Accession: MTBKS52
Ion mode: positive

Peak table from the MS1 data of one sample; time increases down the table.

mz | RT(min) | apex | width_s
115.970 | 9.31 | 1.8e1 | 6
102.015 | 9.31 | 1.0e1 | 4
156.977 | 9.35 | 2.2e1 | 7
184.989 | 9.35 | 1.9e1 | 10
241.893 | 9.35 | 1.8e1 | 10
140.997 | 9.35 | 9.5e0 | 5
169.982 | 9.37 | 1.6e1 | 9
113.018 | 9.38 | 1.4e1 | 7
111.986 | 9.39 | 2.6e1 | 15
117.961 | 9.39 | 1.1e1 | 4
159.972 | 9.43 | 1.5e1 | 12
154.990 | 9.44 | 1.5e1 | 4
258.897 | 9.44 | 1.3e1 | 7
169.987 | 9.45 | 1.6e1 | 3
111.520 | 9.46 | 1.8e1 | 8
111.989 | 9.46 | 1.7e1 | 4
153.987 | 9.47 | 1.0e1 | 7
186.963 | 9.48 | 4.9e1 | 21
143.962 | 9.50 | 1.8e1 | 8
114.973 | 9.50 | 1.1e1 | 5
117.942 | 9.51 | 1.1e1 | 4
140.996 | 9.52 | 1.0e1 | 6
145.934 | 9.53 | 1.5e1 | 11
130.015 | 9.54 | 1.7e1 | 16
139.994 | 9.55 | 2.6e1 | 6
158.009 | 9.55 | 2.0e1 | 4
159.968 | 9.56 | 1.8e1 | 6
112.960 | 9.56 | 1.2e1 | 4
241.894 | 9.57 | 1.7e1 | 7
112.521 | 9.59 | 1.5e1 | 5
156.974 | 9.59 | 1.2e1 | 13
117.962 | 9.59 | 1.0e1 | 6
154.996 | 9.61 | 1.8e1 | 10
184.997 | 9.61 | 1.5e1 | 7
186.960 | 9.62 | 3.8e1 | 4
275.207 | 9.63 | 1.0e1 | 4
141.962 | 9.64 | 4.0e1 | 14
186.963 | 9.67 | 5.0e1 | 49
184.989 | 9.70 | 1.8e1 | 10
112.519 | 9.70 | 1.2e1 | 6
303.889 | 9.70 | 1.1e1 | 3
126.968 | 9.70 | 9.9e0 | 3
115.969 | 9.71 | 2.6e1 | 51
169.985 | 9.71 | 1.8e1 | 7
171.998 | 9.72 | 1.2e1 | 7
141.005 | 9.72 | 1.0e1 | 5
111.988 | 9.74 | 1.8e1 | 3
141.994 | 9.76 | 1.0e1 | 5
169.980 | 9.77 | 1.5e1 | 6
159.974 | 9.78 | 9.1e0 | 3
111.982 | 9.78 | 2.1e1 | 3
102.020 | 9.79 | 1.3e1 | 5
115.965 | 9.80 | 2.1e1 | 6
112.515 | 9.80 | 1.2e1 | 5
117.958 | 9.80 | 1.0e1 | 5
158.007 | 9.85 | 2.4e1 | 9
184.994 | 9.85 | 1.4e1 | 5
112.964 | 9.88 | 1.6e1 | 3
145.951 | 9.89 | 1.0e1 | 6
100.510 | 9.89 | 2.8e1 | 12
130.012 | 9.89 | 1.7e1 | 22
172.000 | 9.91 | 1.4e1 | 4
183.086 | 9.93 | 1.6e1 | 5
113.016 | 9.95 | 1.3e1 | 5
114.974 | 9.98 | 1.0e1 | 4
139.993 | 10.00 | 2.4e1 | 21
241.893 | 10.00 | 1.9e1 | 6
158.010 | 10.02 | 2.1e1 | 12
141.000 | 10.02 | 1.2e1 | 8
159.969 | 10.03 | 1.8e1 | 2
145.935 | 10.03 | 1.5e1 | 6
139.994 | 10.04 | 2.7e1 | 8
111.521 | 10.04 | 2.5e1 | 15
117.964 | 10.05 | 1.4e1 | 4
169.981 | 10.05 | 1.3e1 | 3
113.021 | 10.07 | 1.4e1 | 9
130.015 | 10.08 | 1.4e1 | 3
110.020 | 10.09 | 3.3e1 | 57
184.986 | 10.09 | 2.1e1 | 4
141.966 | 10.10 | 3.8e1 | 10
143.967 | 10.10 | 1.9e1 | 6
241.887 | 10.11 | 1.3e1 | 6
145.963 | 10.11 | 9.5e0 | 3
112.519 | 10.13 | 1.5e1 | 13
154.994 | 10.14 | 1.6e1 | 6
141.000 | 10.14 | 1.2e1 | 4
360.327 | 10.15 | 1.6e1 | 4
158.006 | 10.16 | 2.0e1 | 6
169.983 | 10.16 | 1.4e1 | 5
695.415 | 10.16 | 1.1e1 | 7
497.314 | 10.17 | 1.2e1 | 6
135.118 | 10.17 | 1.0e1 | 3
111.984 | 10.19 | 2.0e1 | 13
346.303 | 10.19 | 1.8e1 | 7
141.963 | 10.20 | 4.1e1 | 10
261.222 | 10.20 | 9.1e0 | 6
139.991 | 10.21 | 3.0e1 | 9
241.893 | 10.21 | 1.9e1 | 16
360.315 | 10.21 | 1.6e1 | 10
155.000 | 10.22 | 1.2e1 | 4
145.958 | 10.22 | 1.1e1 | 3
135.122 | 10.22 | 1.2e1 | 3
694.409 | 10.23 | 1.6e1 | 7
694.424 | 10.24 | 1.6e1 | 5
169.978 | 10.27 | 1.4e1 | 5
158.007 | 10.27 | 2.6e1 | 6
153.986 | 10.27 | 1.1e1 | 6
346.306 | 10.29 | 2.3e1 | 3
117.961 | 10.29 | 1.0e1 | 3
130.011 | 10.30 | 1.4e1 | 8
353.274 | 10.31 | 4.3e1 | 4
184.986 | 10.31 | 2.0e1 | 4
112.518 | 10.33 | 1.5e1 | 10
141.001 | 10.33 | 1.4e1 | 4
182.980 | 10.33 | 1.9e1 | 5
699.369 | 10.33 | 1.7e1 | 4
404.339 | 10.33 | 1.1e1 | 5
497.322 | 10.35 | 1.8e1 | 6
694.402 | 10.35 | 1.7e1 | 5
153.981 | 10.35 | 1.0e1 | 4
519.340 | 10.37 | 2.5e1 | 6
100.511 | 10.37 | 2.3e1 | 18
110.520 | 10.37 | 1.0e1 | 5
158.007 | 10.38 | 2.1e1 | 16
159.974 | 10.38 | 1.3e1 | 6
169.985 | 10.39 | 1.5e1 | 14
186.964 | 10.40 | 4.6e1 | 13
337.241 | 10.40 | 1.2e1 | 4
145.932 | 10.40 | 1.1e1 | 13
390.320 | 10.41 | 1.2e1 | 6
100.510 | 10.43 | 2.2e1 | 3
498.321 | 10.43 | 1.6e1 | 5
705.342 | 10.43 | 1.3e1 | 4
261.226 | 10.44 | 3.4e1 | 4
695.409 | 10.44 | 2.9e1 | 4
139.991 | 10.44 | 2.8e1 | 11
515.323 | 10.44 | 2.1e1 | 5
731.289 | 10.44 | 3.2e1 | 4
659.374 | 10.44 | 2.9e1 | 9
366.148 | 10.44 | 2.1e1 | 5
497.317 | 10.45 | 4.7e1 | 5
659.365 | 10.45 | 3.9e1 | 7
695.418 | 10.46 | 3.3e1 | 6
100.512 | 10.46 | 2.4e1 | 4
101.073 | 10.46 | 9.1e0 | 5
130.012 | 10.49 | 1.6e1 | 10
184.988 | 10.50 | 2.2e1 | 9
477.288 | 10.55 | 4.4e1 | 3
695.424 | 10.55 | 2.7e1 | 4
113.015 | 10.55 | 1.8e1 | 3
335.267 | 10.56 | 2.7e1 | 5
186.959 | 10.57 | 3.2e1 | 4
477.294 | 10.58 | 3.3e1 | 5
617.252 | 10.58 | 1.0e1 | 6
492.283 | 10.59 | 2.2e1 | 5
112.519 | 10.59 | 1.4e1 | 7
516.332 | 10.59 | 1.0e1 | 10
186.963 | 10.61 | 3.7e1 | 3
128.955 | 10.61 | 3.6e1 | 3
100.511 | 10.61 | 2.7e1 | 5
169.985 | 10.62 | 1.1e1 | 3
145.954 | 10.64 | 1.2e1 | 5
117.963 | 10.64 | 1.0e1 | 3
354.279 | 10.66 | 4.9e1 | 5
100.509 | 10.66 | 2.9e1 | 5
732.314 | 10.68 | 1.3e1 | 3
128.955 | 10.69 | 3.7e1 | 4
705.848 | 10.69 | 1.4e1 | 4
571.253 | 10.69 | 1.2e1 | 5
733.295 | 10.70 | 1.4e1 | 6
367.654 | 10.71 | 2.2e1 | 7
497.315 | 10.71 | 2.1e1 | 5
677.386 | 10.71 | 1.6e1 | 7
335.263 | 10.71 | 3.3e1 | 11
368.154 | 10.71 | 2.1e1 | 11
154.999 | 10.71 | 1.9e1 | 5
285.124 | 10.71 | 1.3e1 | 5
286.629 | 10.71 | 1.1e1 | 5
702.345 | 10.71 | 1.1e1 | 3
262.229 | 10.72 | 1.4e1 | 7
130.016 | 10.72 | 1.2e1 | 4
286.130 | 10.74 | 1.3e1 | 5
182.981 | 10.75 | 1.5e1 | 4
158.003 | 10.77 | 2.4e1 | 6
165.993 | 10.78 | 9.2e0 | 8
184.993 | 10.79 | 3.2e1 | 13
111.985 | 10.79 | 2.1e1 | 6
143.963 | 10.79 | 1.9e1 | 5
128.954 | 10.80 | 3.8e1 | 5
182.988 | 10.80 | 1.5e1 | 3
159.971 | 10.80 | 1.4e1 | 4
117.959 | 10.80 | 1.0e1 | 6
278.229 | 10.81 | 2.2e1 | 3
540.312 | 10.82 | 1.5e1 | 6
139.990 | 10.83 | 3.1e1 | 9
286.624 | 10.83 | 1.2e1 | 6
156.969 | 10.83 | 1.1e1 | 6
452.253 | 10.84 | 2.4e1 | 5
113.968 | 10.85 | 4.8e1 | 20
493.280 | 10.86 | 1.2e1 | 4
115.967 | 10.87 | 2.2e1 | 17
169.989 | 10.87 | 1.1e1 | 7
158.009 | 10.88 | 2.1e1 | 9
112.519 | 10.88 | 1.8e1 | 13
112.970 | 10.88 | 1.1e1 | 4
141.001 | 10.88 | 1.6e1 | 5
154.994 | 10.90 | 1.8e1 | 8
182.994 | 10.90 | 1.2e1 | 6
186.965 | 10.91 | 4.1e1 | 6
171.994 | 10.91 | 1.2e1 | 5
139.994 | 10.92 | 3.9e1 | 4
113.016 | 10.92 | 1.5e1 | 6
241.891 | 10.93 | 1.8e1 | 7
186.960 | 10.94 | 3.2e1 | 6
184.987 | 10.94 | 2.1e1 | 4
110.522 | 10.94 | 9.1e0 | 3
278.227 | 10.96 | 3.1e1 | 9
143.963 | 10.96 | 3.0e1 | 2
100.012 | 10.96 | 1.1e1 | 18
139.991 | 10.97 | 2.9e1 | 5
101.074 | 10.99 | 1.3e1 | 2
113.969 | 11.00 | 4.3e1 | 7
184.992 | 11.00 | 2.4e1 | 9
335.260 | 11.00 | 1.0e1 | 6
141.965 | 11.02 | 4.8e1 | 31
139.993 | 11.02 | 3.2e1 | 4
518.330 | 11.02 | 1.2e1 | 5
158.006 | 11.03 | 2.2e1 | 6
143.964 | 11.04 | 3.1e1 | 3
113.018 | 11.04 | 1.5e1 | 8
159.972 | 11.04 | 1.0e1 | 3
128.955 | 11.04 | 3.6e1 | 15
577.281 | 11.05 | 3.2e1 | 3
331.142 | 11.05 | 1.3e1 | 6
333.252 | 11.06 | 5.1e1 | 5
595.299 | 11.09 | 2.1e1 | 5
578.297 | 11.09 | 1.8e1 | 3
113.967 | 11.09 | 4.7e1 | 22
149.144 | 11.09 | 9.5e0 | 2
139.027 | 11.09 | 9.1e0 | 5
117.963 | 11.10 | 9.1e0 | 7
141.962 | 11.11 | 4.9e1 | 15
139.990 | 11.12 | 2.6e1 | 4
521.353 | 11.13 | 5.0e1 | 6
169.979 | 11.14 | 1.2e1 | 5
128.956 | 11.15 | 2.9e1 | 30
277.225 | 11.15 | 4.6e1 | 6
100.015 | 11.15 | 9.3e0 | 7
184.994 | 11.19 | 2.5e1 | 4
111.987 | 11.19 | 1.9e1 | 9
140.999 | 11.20 | 1.9e1 | 7
241.885 | 11.20 | 1.6e1 | 6
111.523 | 11.21 | 2.9e1 | 11
635.213 | 11.21 | 1.1e1 | 3
523.314 | 11.21 | 1.0e1 | 4
186.965 | 11.22 | 3.9e1 | 4
159.969 | 11.24 | 1.5e1 | 5
505.255 | 11.25 | 2.6e1 | 6
115.969 | 11.25 | 2.0e1 | 20
337.287 | 11.25 | 1.5e1 | 6
184.991 | 11.26 | 2.5e1 | 15
139.992 | 11.26 | 3.6e1 | 23
115.966 | 11.26 | 2.0e1 | 16
165.987 | 11.26 | 9.1e0 | 5
113.016 | 11.27 | 1.6e1 | 12
506.256 | 11.28 | 1.1e1 | 4
241.891 | 11.31 | 1.7e1 | 7
522.292 | 11.31 | 4.1e1 | 4
117.967 | 11.31 | 1.3e1 | 14
130.016 | 11.33 | 1.2e1 | 8
140.957 | 11.33 | 1.0e1 | 5
480.299 | 11.34 | 2.3e1 | 4
143.965 | 11.34 | 2.2e1 | 13
527.248 | 11.35 | 1.6e1 | 5
489.261 | 11.37 | 1.3e1 | 6
452.249 | 11.39 | 2.3e1 | 6
559.186 | 11.39 | 1.6e1 | 5
580.299 | 11.41 | 3.4e1 | 6
527.249 | 11.41 | 3.1e1 | 3
139.995 | 11.41 | 2.8e1 | 7
113.969 | 11.42 | 4.7e1 | 6
632.192 | 11.42 | 1.9e1 | 4
154.997 | 11.42 | 1.8e1 | 4
635.214 | 11.42 | 3.7e1 | 5
633.216 | 11.42 | 2.7e1 | 13
115.968 | 11.43 | 2.0e1 | 5
158.008 | 11.43 | 1.7e1 | 3
229.048 | 11.43 | 1.1e1 | 5
141.960 | 11.44 | 2.4e1 | 5
100.015 | 11.44 | 1.1e1 | 4
336.267 | 11.45 | 1.6e1 | 5
137.970 | 11.45 | 1.1e1 | 4
634.199 | 11.45 | 1.0e1 | 6
500.291 | 11.45 | 9.1e0 | 4
165.990 | 11.46 | 1.0e1 | 9
533.353 | 11.47 | 1.6e1 | 5
488.258 | 11.48 | 4.0e1 | 6
139.994 | 11.48 | 3.4e1 | 4
337.286 | 11.48 | 1.8e1 | 3
619.269 | 11.48 | 1.5e1 | 8
169.986 | 11.48 | 1.4e1 | 3
507.271 | 11.48 | 2.1e1 | 5
538.312 | 11.48 | 1.8e1 | 4
482.332 | 11.48 | 1.1e1 | 7
115.969 | 11.49 | 2.6e1 | 24
158.010 | 11.49 | 2.1e1 | 6
561.202 | 11.50 | 2.6e1 | 4
141.989 | 11.50 | 1.7e1 | 5
287.629 | 11.50 | 1.1e1 | 4
568.238 | 11.51 | 1.3e1 | 9
182.971 | 11.52 | 1.5e1 | 4
580.289 | 11.53 | 2.0e1 | 5
223.995 | 11.53 | 1.2e1 | 3
392.185 | 11.53 | 1.1e1 | 3
543.215 | 11.54 | 1.2e1 | 3
141.964 | 11.55 | 3.6e1 | 5
532.354 | 11.55 | 3.3e1 | 12
158.006 | 11.55 | 1.9e1 | 8
130.974 | 11.55 | 1.8e1 | 6
558.173 | 11.57 | 3.3e1 | 8
560.383 | 11.57 | 2.8e1 | 4
1009.518 | 11.57 | 1.4e1 | 4
560.186 | 11.57 | 1.3e1 | 3
413.205 | 11.57 | 1.0e1 | 3
561.184 | 11.58 | 3.9e1 | 5
559.173 | 11.58 | 2.7e1 | 4
259.214 | 11.58 | 2.6e1 | 4
229.053 | 11.58 | 2.3e1 | 8
467.136 | 11.58 | 1.6e1 | 5
497.318 | 11.58 | 1.5e1 | 7
281.087 | 11.58 | 1.0e1 | 3
564.185 | 11.58 | 9.6e0 | 2
527.246 | 11.59 | 4.9e1 | 7
560.392 | 11.59 | 3.0e1 | 5
354.274 | 11.59 | 2.7e1 | 6
471.248 | 11.59 | 2.2e1 | 9
336.266 | 11.59 | 2.0e1 | 8
507.270 | 11.59 | 3.0e1 | 5
507.281 | 11.60 | 3.0e1 | 8
563.186 | 11.60 | 1.2e1 | 7
287.634 | 11.61 | 2.3e1 | 6
452.249 | 11.62 | 4.3e1 | 4
412.218 | 11.62 | 2.2e1 | 5
288.635 | 11.62 | 1.9e1 | 5
453.244 | 11.62 | 1.5e1 | 3
130.013 | 11.62 | 1.1e1 | 4
619.265 | 11.63 | 2.8e1 | 5
571.243 | 11.64 | 1.0e1 | 5
130.970 | 11.65 | 2.4e1 | 8
141.000 | 11.65 | 1.5e1 | 13
113.967 | 11.66 | 3.8e1 | 28
515.339 | 11.66 | 9.1e0 | 4
632.215 | 11.68 | 2.1e1 | 4
560.384 | 11.68 | 1.7e1 | 3
601.278 | 11.68 | 1.1e1 | 6
261.226 | 11.69 | 4.6e1 | 5
128.957 | 11.69 | 1.9e1 | 4
635.215 | 11.70 | 3.3e1 | 6
633.207 | 11.70 | 2.7e1 | 5
571.260 | 11.70 | 9.1e0 | 4
532.360 | 11.70 | 3.8e1 | 5
241.890 | 11.70 | 1.8e1 | 5
538.305 | 11.70 | 1.7e1 | 3
636.230 | 11.70 | 1.1e1 | 2
223.994 | 11.70 | 1.0e1 | 5
145.958 | 11.70 | 9.1e0 | 3
158.009 | 11.72 | 2.2e1 | 13
141.992 | 11.73 | 2.2e1 | 8
101.076 | 11.73 | 1.2e1 | 6
141.963 | 11.75 | 3.2e1 | 4
489.268 | 11.75 | 3.5e1 | 4
496.349 | 11.76 | 2.1e1 | 4
165.995 | 11.77 | 1.1e1 | 8
144.985 | 11.77 | 1.0e1 | 5
489.276 | 11.79 | 3.9e1 | 4
184.988 | 11.79 | 3.2e1 | 8
142.995 | 11.79 | 1.1e1 | 6
337.282 | 11.81 | 3.6e1 | 17
280.236 | 11.81 | 1.9e1 | 5
117.962 | 11.81 | 1.2e1 | 4
137.973 | 11.81 | 1.2e1 | 6
128.955 | 11.85 | 2.1e1 | 24
141.962 | 11.86 | 3.4e1 | 7
529.253 | 11.86 | 1.2e1 | 3
143.965 | 11.86 | 3.3e1 | 26
112.520 | 11.88 | 2.4e1 | 13
145.964 | 11.88 | 9.5e0 | 5
507.287 | 11.89 | 2.2e1 | 6
471.257 | 11.89 | 2.1e1 | 5
454.294 | 11.89 | 1.5e1 | 2
100.510 | 11.90 | 3.9e1 | 70
241.887 | 11.92 | 1.8e1 | 11
528.420 | 11.92 | 1.4e1 | 6
496.345 | 11.93 | 4.2e1 | 9
113.970 | 11.93 | 3.2e1 | 7
484.393 | 11.93 | 2.8e1 | 6
130.969 | 11.93 | 2.0e1 | 8
186.989 | 11.93 | 1.2e1 | 2
112.962 | 11.93 | 1.0e1 | 8
496.352 | 11.94 | 5.0e1 | 5
